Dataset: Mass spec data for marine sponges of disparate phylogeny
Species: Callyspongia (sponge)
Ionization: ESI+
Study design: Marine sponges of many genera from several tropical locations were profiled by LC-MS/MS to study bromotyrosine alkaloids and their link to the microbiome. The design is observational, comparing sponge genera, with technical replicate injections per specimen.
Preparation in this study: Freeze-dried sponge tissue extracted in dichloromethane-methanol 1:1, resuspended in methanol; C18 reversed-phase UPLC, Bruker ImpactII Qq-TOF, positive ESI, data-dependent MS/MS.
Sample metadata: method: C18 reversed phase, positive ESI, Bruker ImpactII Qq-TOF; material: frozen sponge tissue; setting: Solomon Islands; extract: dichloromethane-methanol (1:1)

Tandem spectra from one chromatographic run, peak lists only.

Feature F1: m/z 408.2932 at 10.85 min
strong (>30%): 268.1901 250.1431 128.0702 111.0439
medium (5-30%): 378.2188 269.1932 251.1465 140.1066 129.0733 99.0440
weak (<5%): 183.0564 119.0852 112.0473 83.0491

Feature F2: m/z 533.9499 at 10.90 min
strong (>30%): 419.9245 417.9273 203.9917 201.9948
medium (5-30%): 421.9221 420.9284 418.9310 377.1888 376.1859 205.9891 204.9949 202.9972 184.0732 168.0150 166.0183 130.0416 124.9730 122.9758 70.0653
weak (<5%): 533.9501 531.9543 531.2481 422.9241 416.9341 391.9291 389.9329 349.1942 104.1069

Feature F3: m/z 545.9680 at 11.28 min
strong (>30%): 545.9680 189.9760 187.9792 143.0631 112.0211
medium (5-30%): 543.9713 432.2828 327.2284 327.1927 206.1245 205.1217 191.9729 184.0726 152.0022 144.0664 86.0060
weak (<5%): 403.9127 328.1950 263.1715 188.9829 153.9989 145.0588 124.9737 122.9756 116.0263 113.0237 107.0491 104.1065

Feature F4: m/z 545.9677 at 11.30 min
strong (>30%): 545.9679 189.9759 187.9787 143.0632 112.0213
medium (5-30%): 543.9708 432.2826 327.2291 327.1927 205.1217 191.9726 184.0728 153.9998 152.0023 144.0657 86.0060
weak (<5%): 403.9120 263.1740 206.1257 188.9820 122.9758 116.0258 113.0233

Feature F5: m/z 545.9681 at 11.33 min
strong (>30%): 545.9693 187.9792 143.0633 112.0214
medium (5-30%): 543.9704 432.2825 327.2299 327.1924 205.1220 189.9760 184.0728 152.0022 144.0668 104.1072 86.0057
weak (<5%): 191.9742 153.9999 113.0234

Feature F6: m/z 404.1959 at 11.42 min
strong (>30%): 404.1960
medium (5-30%): 374.2684 154.0681 116.0703 105.0696
weak (<5%): 402.0907 140.0376 133.1011 129.0698 121.1010 119.0849 109.1009 107.0854 100.1118 95.0851 93.0690 91.0546 81.0696

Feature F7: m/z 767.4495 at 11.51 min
strong (>30%): 384.2296
medium (5-30%): 387.2310 386.2274 385.2331 116.0703
weak (<5%): 382.2141 135.1162 121.1009

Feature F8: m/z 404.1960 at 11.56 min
strong (>30%): 404.1959
medium (5-30%): 383.3305 374.2697 159.1167 145.1002 116.0705 105.0695 91.0544
weak (<5%): 384.3339 147.1165 133.1007 128.0698 119.0852 109.1015 107.0846 95.0856 93.0692

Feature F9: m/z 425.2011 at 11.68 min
strong (>30%): 425.2016 327.1651 99.0438
medium (5-30%): 329.1624 328.1683 291.1887 100.0474
weak (<5%): 292.1916 248.1464

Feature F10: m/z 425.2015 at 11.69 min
strong (>30%): 425.2015 327.1649 99.0437
medium (5-30%): 329.1624 328.1682 291.1883 100.0472
weak (<5%): 292.1917 248.1461

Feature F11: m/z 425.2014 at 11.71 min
strong (>30%): 425.2016 327.1649 99.0438
medium (5-30%): 329.1621 328.1682 291.1884 100.0474
weak (<5%): 292.1919 248.1462

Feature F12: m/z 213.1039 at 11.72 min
strong (>30%): 213.1042 125.0287 99.0439
medium (5-30%): 208.1150 180.0842 177.0746 139.0899 138.0365 124.0209 100.0473 97.0106 89.0151 84.0026
weak (<5%): 194.0983 166.0683 163.0771 159.0873 152.0518 131.0784 126.0341 93.0702 79.0540

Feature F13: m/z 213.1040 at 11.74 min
strong (>30%): 213.1039 125.0287 99.0439
medium (5-30%): 208.1147 180.0836 177.0758 139.0898 138.0362 131.0779 124.0210 97.0108 89.0152 84.0031
weak (<5%): 194.0992 166.0683 163.0778 152.0524 126.0351 110.0968 100.0466 81.0693 79.0538

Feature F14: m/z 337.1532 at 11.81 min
strong (>30%): 337.1536
medium (5-30%): 335.2601 165.1269 144.0801 121.0639 116.0703 98.0600
weak (<5%): 294.2198 181.1585 180.1750 161.0962 137.0953 122.0678 109.0646 107.0852 107.0487 95.0856 93.0699

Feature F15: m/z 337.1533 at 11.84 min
strong (>30%): 337.1536
medium (5-30%): 144.0807 98.0599
weak (<5%): 335.2613 181.1583 180.1744 165.1268 122.0685 121.0645 116.0698 95.0853 93.0697

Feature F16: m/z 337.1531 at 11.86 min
strong (>30%): 337.1533
medium (5-30%): 144.0805
weak (<5%): 335.2602 294.2209 165.1264 121.0647 98.0605

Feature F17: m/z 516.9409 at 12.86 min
strong (>30%): 244.9701 242.9730 206.9963 179.0014
medium (5-30%): 516.9411 514.9445 246.9675 245.9737 243.9764 208.9933 180.9986 171.0197 145.0218 144.0319 143.0249
weak (<5%): 274.9742 272.9771 257.9475 255.9504 207.9997 182.9958 180.0048 146.9754 113.0148

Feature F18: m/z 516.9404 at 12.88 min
strong (>30%): 244.9698 242.9728 206.9963 179.0013
medium (5-30%): 516.9409 514.9432 246.9671 245.9735 243.9763 208.9934 180.9985 171.0196 145.0220 144.0317 143.0249
weak (<5%): 274.9742 272.9773 257.9474 255.9506 207.9998 182.9958 180.0050 173.0169 148.9909 146.9753 113.0146

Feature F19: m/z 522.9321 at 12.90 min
strong (>30%): 246.9671 244.9700 208.9936 180.9986
medium (5-30%): 522.9315 520.9352 276.9710 248.9645 247.9707 245.9736 243.9766 242.9732 210.9908 209.9968 206.9963 182.9956 182.0020 179.0014 173.0171 171.0199 146.0283 145.0220 144.0310 143.0251 104.1064
weak (<5%): 519.9417 274.9742 180.0053

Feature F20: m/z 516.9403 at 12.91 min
strong (>30%): 244.9699 242.9729 206.9963 179.0014
medium (5-30%): 516.9405 514.9435 246.9671 245.9733 243.9762 208.9934 180.9985 171.0198 145.0220 144.0317 143.0249
weak (<5%): 274.9739 272.9767 257.9474 255.9506 207.9998 182.9958 180.0049 173.0169 148.9906 146.9754 113.0147

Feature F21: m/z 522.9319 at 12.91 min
strong (>30%): 246.9672 244.9700 208.9933 180.9985
medium (5-30%): 522.9329 520.9354 519.9409 248.9645 247.9707 245.9735 243.9765 242.9733 210.9905 209.9966 206.9964 182.9957 182.0020 179.0015 173.0169 171.0198 146.0283 145.0220 144.0309 143.0249 104.1065
weak (<5%): 276.9712 274.9738 259.9445

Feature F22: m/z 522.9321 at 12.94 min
strong (>30%): 246.9672 244.9699 208.9936 180.9987
medium (5-30%): 522.9324 520.9350 248.9645 247.9707 245.9734 242.9729 210.9907 209.9970 206.9963 184.0726 182.9959 182.0022 179.0017 173.0168 171.0203 146.0287 145.0223 144.0312 143.0250 104.1066
weak (<5%): 519.9415 276.9717 259.9451 243.9767

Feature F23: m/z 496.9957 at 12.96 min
strong (>30%): 211.0088 209.0119
medium (5-30%): 496.9953 288.9904 286.9936 255.0285 253.0314 244.9698 242.9733 210.0157 206.9957 203.9918 180.9985 179.0014 173.0355 168.0336 145.0413 143.0244 113.0148 109.0643
weak (<5%): 243.9775 213.0063 212.0126 171.0194 170.0304 144.0311

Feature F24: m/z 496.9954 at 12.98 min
strong (>30%): 242.9723 211.0092 209.0117
medium (5-30%): 496.9940 340.2019 288.9900 286.9919 255.0287 253.0320 246.9671 244.9703 213.0052 210.0157 206.9960 201.9945 180.9973 179.0014 177.1258 173.0361 170.0291 168.0328 145.0408 143.0247 113.0144 109.0643 100.1120

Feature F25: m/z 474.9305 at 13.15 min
strong (>30%): 474.9298 257.9476 255.9505 183.9975 132.9740
medium (5-30%): 472.9331 288.9904 286.9939 259.9447 258.9506 256.9543 221.9716 219.9763 203.9919 201.9940 185.9942 185.0007 166.0179 150.0358 134.9709 130.0409 122.9755 86.0056
weak (<5%): 168.0147 149.0287 139.0439 137.0277 124.9733

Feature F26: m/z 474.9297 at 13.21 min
strong (>30%): 474.9308 257.9476 255.9504 183.9974 132.9739
medium (5-30%): 473.3567 472.9337 458.3269 288.9897 286.9934 259.9444 258.9508 256.9531 219.9744 203.9908 201.9935 185.9941 185.0018 166.0174 150.0363 149.0296 134.9710 130.0408 124.9720 122.9756 105.0692 86.0054

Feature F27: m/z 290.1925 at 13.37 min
strong (>30%): 290.1926
medium (5-30%): 288.2377 271.2407 164.0517 150.0357 133.1008 121.1000 119.0849 109.1001 107.0850 105.0694 95.0852 81.0697

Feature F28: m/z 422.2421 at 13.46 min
strong (>30%): 422.2420
weak (<5%): 309.1581 160.0746 159.1162 154.0838 147.1156 144.0791 134.0955 133.1011 123.1160 121.1005 119.0844 109.0999 107.0847 105.0695 95.0848 93.0701 86.0959 81.0698

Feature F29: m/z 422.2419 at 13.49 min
strong (>30%): 422.2419
weak (<5%): 309.1566 161.1326 160.0745 147.1154 145.1005 144.0797 143.0691 135.1157 133.1009 123.1158 121.1001 119.0849 109.1009 107.0845 105.0692 95.0854 93.0692 86.0961 81.0695

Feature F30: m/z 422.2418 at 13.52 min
strong (>30%): 422.2418
weak (<5%): 159.1164 147.1153 143.0699 135.1164 134.0960 121.1001 119.0836 109.0998 107.0850 105.0693 95.0849 93.0697 86.0963 81.0693

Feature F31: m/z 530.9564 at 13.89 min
strong (>30%): 286.9926 244.9699 242.9728 206.9962 179.0013
medium (5-30%): 530.9561 528.9589 290.9867 288.9896 246.9672 245.9736 243.9766 208.9934 203.9910 201.9941 180.9986 171.0197 145.0219 144.0319 143.0248
weak (<5%): 289.9931 287.9953 255.9512 207.9998 180.0049 166.0181 146.9755 86.0057

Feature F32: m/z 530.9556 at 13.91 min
strong (>30%): 286.9924 244.9698 242.9728 206.9961 179.0013
medium (5-30%): 530.9561 528.9592 290.9864 288.9894 246.9671 245.9734 243.9763 208.9932 203.9910 201.9940 180.9984 171.0196 145.0220 144.0317 143.0248
weak (<5%): 287.9955 257.9474 255.9505 207.9993 180.0047 166.0173 146.9754 86.0056

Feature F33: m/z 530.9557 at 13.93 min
strong (>30%): 286.9926 244.9700 242.9729 206.9963 180.9985 179.0014
medium (5-30%): 530.9560 528.9594 288.9896 246.9672 245.9735 243.9764 208.9935 203.9911 201.9941 171.0198 145.0221 144.0318 143.0249 86.0056
weak (<5%): 290.9866 287.9955 255.9506 207.9996 180.0050 166.0174 146.9756 130.0410

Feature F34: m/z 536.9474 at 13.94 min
strong (>30%): 290.9867 246.9672 244.9701 208.9935 180.9985
medium (5-30%): 534.9505 292.9838 289.9926 288.9895 248.9646 247.9706 245.9735 242.9732 210.9906 209.9966 206.9964 205.9881 203.9911 184.0723 182.9957 182.0020 179.0014 173.0172 171.0199 145.0220 144.0307 143.0249 104.1065

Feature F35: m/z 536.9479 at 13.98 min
strong (>30%): 290.9868 246.9672 244.9702 208.9935 180.9986
medium (5-30%): 534.9502 292.9840 289.9932 288.9901 248.9645 247.9703 245.9736 242.9734 210.9907 209.9968 206.9961 205.9885 203.9914 182.9956 182.0022 179.0015 173.0168 171.0200 146.0284 145.0222 143.0249 104.1067 86.0056

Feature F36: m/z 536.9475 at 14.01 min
strong (>30%): 290.9870 246.9673 244.9703 208.9933 180.9987
medium (5-30%): 534.9510 292.9843 289.9933 288.9899 248.9648 247.9706 245.9738 243.9761 242.9731 210.9908 209.9965 206.9960 205.9886 203.9912 184.0727 182.9961 182.0021 179.0018 173.0170 171.0198 145.0220 143.0250 104.1068

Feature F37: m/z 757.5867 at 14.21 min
strong (>30%): 426.3012 332.2949 180.1017 134.0960
medium (5-30%): 432.3120 427.3043 333.2989 184.0733 181.1051
weak (<5%): 431.3240 428.3078 425.3141 423.2888 414.3013 398.3040 354.2782 343.2246 247.2047 144.0801 135.0991 122.0965 121.1006 109.1008 105.0701 97.0656 95.0856 81.0698

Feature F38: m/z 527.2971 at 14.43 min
strong (>30%): 527.2983 475.2340 473.2206 470.3259
medium (5-30%): 474.2223 438.2983 412.2042 373.2711 356.2201 331.2237 289.1692 287.1567 242.9750 154.0494 142.0497

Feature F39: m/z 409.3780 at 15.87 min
strong (>30%): 409.3794 87.0555
weak (<5%): 105.0699 88.0581

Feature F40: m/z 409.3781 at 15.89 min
strong (>30%): 409.3794 87.0556
weak (<5%): 88.0583

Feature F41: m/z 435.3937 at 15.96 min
strong (>30%): 435.3950 87.0555
weak (<5%): 184.0721 144.0807 88.0579

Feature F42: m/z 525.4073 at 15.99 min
strong (>30%): 525.4099 175.0533 157.0428 127.0323
medium (5-30%): 473.2191 287.1552 176.0561 128.0380
weak (<5%): 522.3917 184.0732 103.0392

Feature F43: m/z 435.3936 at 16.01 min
strong (>30%): 435.3950 87.0555
medium (5-30%): 105.0700
weak (<5%): 122.0967 88.0582

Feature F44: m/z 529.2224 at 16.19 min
strong (>30%): 529.2245
medium (5-30%): 514.4037 475.2332 473.2202 457.2349 456.2311 442.2155 287.1565 154.0502 142.0501

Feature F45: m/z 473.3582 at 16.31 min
strong (>30%): 473.3607
medium (5-30%): 471.3901 177.1030 160.0761 144.0804 101.0597
weak (<5%): 379.3378 95.0853

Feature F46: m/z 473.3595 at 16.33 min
strong (>30%): 473.3607
weak (<5%): 471.3909 160.0753 144.0805 121.0500 103.0397 101.0599 95.0854

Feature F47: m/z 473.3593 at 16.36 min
strong (>30%): 473.3609
medium (5-30%): 144.0810
weak (<5%): 470.3678 160.0760 101.0601

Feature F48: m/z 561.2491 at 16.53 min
strong (>30%): 561.2512 503.2444 502.2330 501.2304
medium (5-30%): 531.2419 529.2274 504.2513 408.4213 391.4138 390.4112 98.9845

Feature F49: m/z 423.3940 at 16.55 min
strong (>30%): 423.3950 87.0555
weak (<5%): 88.0584

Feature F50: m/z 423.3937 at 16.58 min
strong (>30%): 423.3950 87.0556
weak (<5%): 88.0583

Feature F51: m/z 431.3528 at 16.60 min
strong (>30%): 431.3530 395.3320 367.3365 151.1123 95.0854
medium (5-30%): 429.4221 429.3346 144.0806 123.0809 121.1012 119.0859 109.1019 105.0702 87.0558 81.0702
